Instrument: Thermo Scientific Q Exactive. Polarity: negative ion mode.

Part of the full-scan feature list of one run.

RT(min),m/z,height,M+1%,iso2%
15.31,104.035,1.5e5,-,-
15.31,186.038,1.4e5,-,-
15.31,267.090,1.2e5,-,-
15.31,185.076,1.2e5,-,-
15.31,365.031,8.0e4,-,-
15.31,556.943,7.1e4,-,-
15.31,395.173,6.9e4,-,-
15.32,166.983,3.8e5,-,-
15.32,99.037,1.2e5,-,-
15.32,494.969,1.2e5,-,-
15.32,101.006,9.1e4,-,-
15.32,215.015,8.6e4,-,-
15.32,93.046,7.7e4,-,-
15.32,198.975,7.6e4,-,-
15.32,110.072,5.1e4,-,-
15.33,352.212,1.5e5,15,-
15.33,235.181,1.5e5,-,-
15.33,117.001,1.1e5,-,-
15.33,343.001,1.0e5,-,-
15.33,74.024,9.1e4,-,-
15.33,74.023,7.6e4,-,-
15.33,219.175,6.6e4,-,-
15.33,428.013,5.9e4,-,-
15.33,143.075,5.7e4,-,-
15.33,338.998,5.0e4,-,-
15.34,105.989,4.2e5,-,-
15.34,434.948,2.1e5,-,-
15.34,156.998,1.2e5,-,-
15.34,98.975,1.1e5,-,-
15.34,180.932,1.0e5,-,-
15.34,262.878,7.0e4,-,-
15.34,313.171,6.6e4,-,-
15.34,173.957,6.4e4,-,-
15.34,196.072,6.1e4,-,-
15.34,130.060,5.5e4,-,-
15.34,340.989,5.4e4,-,-
15.35,196.994,4.0e5,-,-
15.35,147.946,3.2e5,-,-
15.35,142.073,1.9e5,-,-
15.35,100.009,1.7e5,-,-
15.35,426.960,6.2e4,-,-
15.35,622.915,5.5e4,-,-
15.35,166.993,4.9e4,-,-
15.35,257.015,4.6e4,-,-
15.35,154.940,4.5e4,-,-
15.35,474.940,4.5e4,-,-
15.35,122.024,4.5e4,-,-
15.35,90.019,3.9e4,-,-
15.36,116.928,4.5e5,-,-
15.36,140.992,2.2e5,-,-
15.36,232.979,1.1e5,-,-
15.36,82.003,9.7e4,-,-
15.36,278.986,9.1e4,-,-
15.36,140.987,7.3e4,-,-
15.36,141.124,5.9e4,-,-
15.36,178.983,5.4e4,-,-
15.36,347.990,4.3e4,-,-
15.36,138.987,3.9e4,-,-
15.37,168.066,6.3e4,-,-
15.37,283.023,4.4e4,-,-
15.37,278.000,1.4e5,-,-
15.37,242.994,1.1e5,-,-
15.37,248.985,4.5e4,-,-
15.38,235.953,1.9e5,-,-
15.38,103.956,8.1e4,-,-
15.38,105.955,6.9e4,-,-
15.38,141.235,5.4e4,-,-
15.38,141.055,4.7e4,-,-
15.39,224.165,3.7e5,17,-
15.39,352.945,1.9e5,-,-
15.39,149.944,1.4e5,-,-
15.39,313.930,1.1e5,35,-
15.39,106.041,1.1e5,-,-
15.39,148.969,9.7e4,-,-
15.39,355.977,6.5e4,-,-
15.39,162.939,6.0e4,-,-
15.39,147.962,5.7e4,-,-
15.39,320.047,5.2e4,-,-
15.39,244.993,5.0e4,-,-
15.39,232.924,5.0e4,-,-
15.39,131.044,4.3e4,-,-
15.39,344.958,4.1e4,-,-
15.40,140.993,1.5e5,-,-
15.40,189.012,4.4e4,-,-
15.41,141.123,4.8e4,-,-
15.42,260.998,2.2e5,-,-
15.42,141.041,1.1e5,-,-
15.42,140.968,4.7e4,-,-
15.42,103.022,4.4e4,-,-
15.42,148.906,4.4e4,-,-
15.42,183.983,4.3e4,-,-
15.42,141.058,4.0e4,-,-
15.43,101.981,3.3e5,-,-
15.43,117.928,2.0e5,-,-
15.43,76.970,1.8e5,-,-
15.43,104.035,1.1e5,-,-
15.43,132.923,8.4e4,-,-
15.43,101.010,7.0e4,-,-
15.43,200.023,5.6e4,-,-
15.43,248.985,5.5e4,-,-
